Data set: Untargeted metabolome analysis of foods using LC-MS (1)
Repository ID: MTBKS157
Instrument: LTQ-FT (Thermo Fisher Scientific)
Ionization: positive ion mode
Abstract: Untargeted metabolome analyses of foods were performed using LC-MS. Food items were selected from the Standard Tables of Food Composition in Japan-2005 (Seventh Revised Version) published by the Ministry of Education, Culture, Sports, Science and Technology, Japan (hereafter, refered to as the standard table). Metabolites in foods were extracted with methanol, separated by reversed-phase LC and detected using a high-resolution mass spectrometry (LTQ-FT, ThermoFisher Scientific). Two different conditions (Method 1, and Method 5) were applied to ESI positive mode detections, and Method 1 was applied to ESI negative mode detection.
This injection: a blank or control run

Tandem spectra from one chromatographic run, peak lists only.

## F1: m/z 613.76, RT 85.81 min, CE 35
| m/z | rel. int. |
|---|---|
| 287.93 | 917 |
| 453.03 | 229 |
| 467.25 | 322 |
| 512.78 | 221 |
| 522.19 | 999 |
| 597.18 | 599 |

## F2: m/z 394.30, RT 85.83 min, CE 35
| m/z | rel. int. |
|---|---|
| 204.11 | 962 |
| 241.14 | 510 |
| 256.99 | 491 |
| 309.44 | 374 |
| 365.82 | 836 |
| 377.27 | 999 |

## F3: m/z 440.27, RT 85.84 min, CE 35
| m/z | rel. int. |
|---|---|
| 143.16 | 408 |
| 155.08 | 114 |
| 201.11 | 266 |
| 225.38 | 219 |
| 231.10 | 658 |
| 273.39 | 477 |
| 339.27 | 873 |
| 383.40 | 464 |
| 387.07 | 498 |
| 393.19 | 136 |
| 412.21 | 136 |
| 422.28 | 999 |

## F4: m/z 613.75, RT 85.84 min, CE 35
| m/z | rel. int. |
|---|---|
| 427.01 | 862 |
| 576.63 | 999 |
| 577.33 | 514 |
| 578.20 | 266 |
| 595.08 | 955 |

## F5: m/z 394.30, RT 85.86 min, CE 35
| m/z | rel. int. |
|---|---|
| 177.04 | 236 |
| 230.92 | 460 |
| 243.50 | 654 |
| 336.27 | 237 |
| 341.34 | 275 |
| 343.02 | 218 |
| 345.06 | 999 |
| 362.21 | 507 |

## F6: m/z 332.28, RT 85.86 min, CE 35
| m/z | rel. int. |
|---|---|
| 128.14 | 358 |
| 181.27 | 201 |
| 185.17 | 379 |
| 199.22 | 261 |
| 222.29 | 155 |
| 223.22 | 142 |
| 224.69 | 402 |
| 227.04 | 294 |
| 241.18 | 478 |
| 279.10 | 785 |
| 313.86 | 155 |
| 315.25 | 999 |

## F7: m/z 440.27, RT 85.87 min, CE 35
| m/z | rel. int. |
|---|---|
| 163.04 | 199 |
| 181.16 | 999 |
| 207.24 | 762 |
| 279.23 | 167 |
| 281.28 | 386 |
| 408.17 | 506 |
| 422.46 | 486 |
| 424.34 | 263 |

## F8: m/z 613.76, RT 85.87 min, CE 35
| m/z | rel. int. |
|---|---|
| 283.20 | 419 |
| 465.44 | 890 |
| 594.94 | 999 |

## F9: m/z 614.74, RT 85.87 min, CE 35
| m/z | rel. int. |
|---|---|
| 159.17 | 465 |
| 232.08 | 512 |
| 320.52 | 975 |
| 381.36 | 217 |
| 391.36 | 739 |
| 399.38 | 238 |
| 484.21 | 999 |
| 488.88 | 259 |
| 597.29 | 781 |

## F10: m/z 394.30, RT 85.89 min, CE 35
| m/z | rel. int. |
|---|---|
| 110.86 | 262 |
| 123.06 | 542 |
| 185.14 | 929 |
| 213.46 | 330 |
| 226.51 | 999 |
| 254.40 | 693 |
| 290.93 | 226 |
| 323.30 | 489 |
| 326.93 | 203 |
| 341.31 | 360 |
| 358.99 | 362 |
| 376.62 | 262 |
| 394.46 | 727 |

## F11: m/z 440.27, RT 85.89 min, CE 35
| m/z | rel. int. |
|---|---|
| 153.01 | 187 |
| 281.63 | 266 |
| 300.52 | 261 |
| 319.20 | 380 |
| 343.50 | 212 |
| 351.38 | 259 |
| 367.00 | 310 |
| 377.10 | 396 |
| 386.72 | 451 |
| 394.24 | 184 |
| 405.21 | 295 |
| 409.33 | 211 |
| 422.12 | 999 |
| 423.14 | 229 |

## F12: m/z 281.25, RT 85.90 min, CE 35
| m/z | rel. int. |
|---|---|
| 94.99 | 89 |
| 110.98 | 75 |
| 147.29 | 85 |
| 150.90 | 115 |
| 163.08 | 175 |
| 185.54 | 79 |
| 205.18 | 215 |
| 207.15 | 122 |
| 213.16 | 75 |
| 223.27 | 114 |
| 233.07 | 102 |
| 245.25 | 900 |
| 253.25 | 105 |
| 263.24 | 999 |

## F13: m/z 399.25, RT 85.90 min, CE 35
| m/z | rel. int. |
|---|---|
| 139.03 | 691 |
| 246.25 | 331 |
| 254.89 | 385 |
| 283.35 | 346 |
| 289.87 | 264 |
| 291.26 | 214 |
| 368.26 | 358 |
| 381.02 | 783 |
| 397.00 | 999 |

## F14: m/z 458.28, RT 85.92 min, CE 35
| m/z | rel. int. |
|---|---|
| 129.04 | 999 |
| 153.25 | 284 |
| 210.08 | 219 |
| 239.10 | 362 |
| 320.25 | 438 |
| 341.09 | 842 |
| 381.36 | 399 |
| 385.39 | 153 |
| 387.17 | 185 |
| 409.23 | 227 |
| 422.19 | 226 |
| 427.42 | 326 |
| 441.07 | 378 |

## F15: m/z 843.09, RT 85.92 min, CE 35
| m/z | rel. int. |
|---|---|
| 225.80 | 524 |
| 537.51 | 999 |
| 725.94 | 274 |
| 797.60 | 390 |

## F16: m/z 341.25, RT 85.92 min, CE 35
| m/z | rel. int. |
|---|---|
| 121.14 | 34 |
| 135.26 | 36 |
| 158.24 | 44 |
| 183.25 | 43 |
| 187.06 | 42 |
| 189.21 | 40 |
| 246.32 | 71 |
| 247.25 | 108 |
| 275.04 | 39 |
| 293.12 | 37 |
| 306.50 | 153 |
| 311.35 | 47 |
| 324.28 | 999 |
| 341.33 | 92 |

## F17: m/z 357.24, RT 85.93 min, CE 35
| m/z | rel. int. |
|---|---|
| 151.16 | 247 |
| 213.68 | 108 |
| 243.22 | 226 |
| 267.45 | 159 |
| 287.09 | 87 |
| 321.48 | 353 |
| 327.11 | 266 |
| 339.38 | 999 |

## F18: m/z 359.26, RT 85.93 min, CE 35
| m/z | rel. int. |
|---|---|
| 136.93 | 82 |
| 143.87 | 192 |
| 151.11 | 207 |
| 155.13 | 91 |
| 191.30 | 78 |
| 195.42 | 118 |
| 216.15 | 66 |
| 263.20 | 210 |
| 267.05 | 184 |
| 303.15 | 290 |
| 324.98 | 304 |
| 329.31 | 108 |
| 342.11 | 999 |
| 343.00 | 252 |

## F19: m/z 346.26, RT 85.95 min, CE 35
| m/z | rel. int. |
|---|---|
| 151.16 | 232 |
| 175.47 | 229 |
| 193.02 | 220 |
| 209.05 | 297 |
| 213.11 | 348 |
| 214.99 | 138 |
| 223.20 | 424 |
| 227.38 | 107 |
| 275.24 | 399 |
| 279.27 | 186 |
| 293.18 | 999 |
| 310.84 | 659 |
| 328.11 | 745 |
| 329.21 | 627 |

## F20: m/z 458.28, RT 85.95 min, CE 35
| m/z | rel. int. |
|---|---|
| 196.81 | 999 |
| 409.19 | 500 |
| 422.23 | 338 |
| 439.18 | 283 |
| 440.13 | 191 |

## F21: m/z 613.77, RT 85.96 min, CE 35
| m/z | rel. int. |
|---|---|
| 250.09 | 957 |
| 437.71 | 395 |
| 596.99 | 999 |

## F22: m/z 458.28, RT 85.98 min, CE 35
| m/z | rel. int. |
|---|---|
| 204.96 | 596 |
| 248.88 | 431 |
| 290.12 | 235 |
| 331.21 | 116 |
| 337.72 | 116 |
| 339.53 | 256 |
| 341.22 | 323 |
| 349.19 | 158 |
| 395.10 | 179 |
| 412.10 | 330 |
| 417.13 | 143 |
| 430.08 | 89 |
| 434.57 | 999 |
| 440.87 | 532 |

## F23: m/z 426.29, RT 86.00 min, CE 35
| m/z | rel. int. |
|---|---|
| 183.95 | 134 |
| 253.12 | 34 |
| 263.06 | 51 |
| 265.32 | 77 |
| 295.34 | 286 |
| 297.82 | 113 |
| 366.41 | 289 |
| 395.39 | 96 |
| 402.62 | 73 |
| 407.99 | 999 |
| 408.60 | 51 |
| 409.42 | 168 |
| 420.95 | 117 |

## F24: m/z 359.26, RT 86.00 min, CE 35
| m/z | rel. int. |
|---|---|
| 121.02 | 32 |
| 190.93 | 57 |
| 251.27 | 241 |
| 253.21 | 60 |
| 265.34 | 88 |
| 313.04 | 23 |
| 315.14 | 27 |
| 323.42 | 62 |
| 325.15 | 23 |
| 341.30 | 999 |

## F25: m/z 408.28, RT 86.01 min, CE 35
| m/z | rel. int. |
|---|---|
| 147.06 | 156 |
| 197.20 | 293 |
| 200.79 | 148 |
| 263.04 | 153 |
| 279.39 | 250 |
| 313.55 | 170 |
| 323.36 | 195 |
| 324.39 | 200 |
| 341.33 | 999 |
| 348.21 | 290 |
| 359.26 | 224 |
| 372.97 | 219 |
| 390.41 | 810 |
| 391.11 | 853 |

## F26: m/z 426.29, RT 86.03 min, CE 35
| m/z | rel. int. |
|---|---|
| 245.19 | 268 |
| 266.08 | 232 |
| 281.41 | 497 |
| 295.99 | 205 |
| 299.17 | 161 |
| 313.25 | 160 |
| 328.28 | 172 |
| 338.13 | 226 |
| 371.67 | 169 |
| 380.29 | 181 |
| 381.25 | 266 |
| 390.31 | 225 |
| 408.14 | 999 |
| 409.43 | 504 |

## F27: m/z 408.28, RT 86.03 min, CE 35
| m/z | rel. int. |
|---|---|
| 167.30 | 176 |
| 212.35 | 224 |
| 225.37 | 272 |
| 273.37 | 331 |
| 280.85 | 166 |
| 303.89 | 303 |
| 323.33 | 539 |
| 337.44 | 400 |
| 340.90 | 888 |
| 355.27 | 238 |
| 359.25 | 138 |
| 362.13 | 323 |
| 372.85 | 954 |
| 390.33 | 999 |

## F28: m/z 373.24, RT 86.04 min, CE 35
| m/z | rel. int. |
|---|---|
| 171.18 | 116 |
| 172.99 | 367 |
| 178.89 | 999 |
| 262.80 | 347 |
| 279.12 | 488 |
| 281.28 | 471 |
| 290.87 | 258 |
| 299.60 | 730 |
| 337.43 | 521 |
| 341.82 | 170 |
| 355.00 | 575 |
| 355.67 | 599 |

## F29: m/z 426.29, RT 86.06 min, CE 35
| m/z | rel. int. |
|---|---|
| 409.33 | 738 |
| 411.22 | 999 |

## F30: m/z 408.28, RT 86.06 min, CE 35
| m/z | rel. int. |
|---|---|
| 123.04 | 289 |
| 132.82 | 301 |
| 171.14 | 251 |
| 204.87 | 199 |
| 206.31 | 151 |
| 265.55 | 156 |
| 279.04 | 283 |
| 332.90 | 441 |
| 362.46 | 199 |
| 373.14 | 999 |
| 377.25 | 690 |
| 380.22 | 212 |
| 390.49 | 822 |
| 391.10 | 371 |
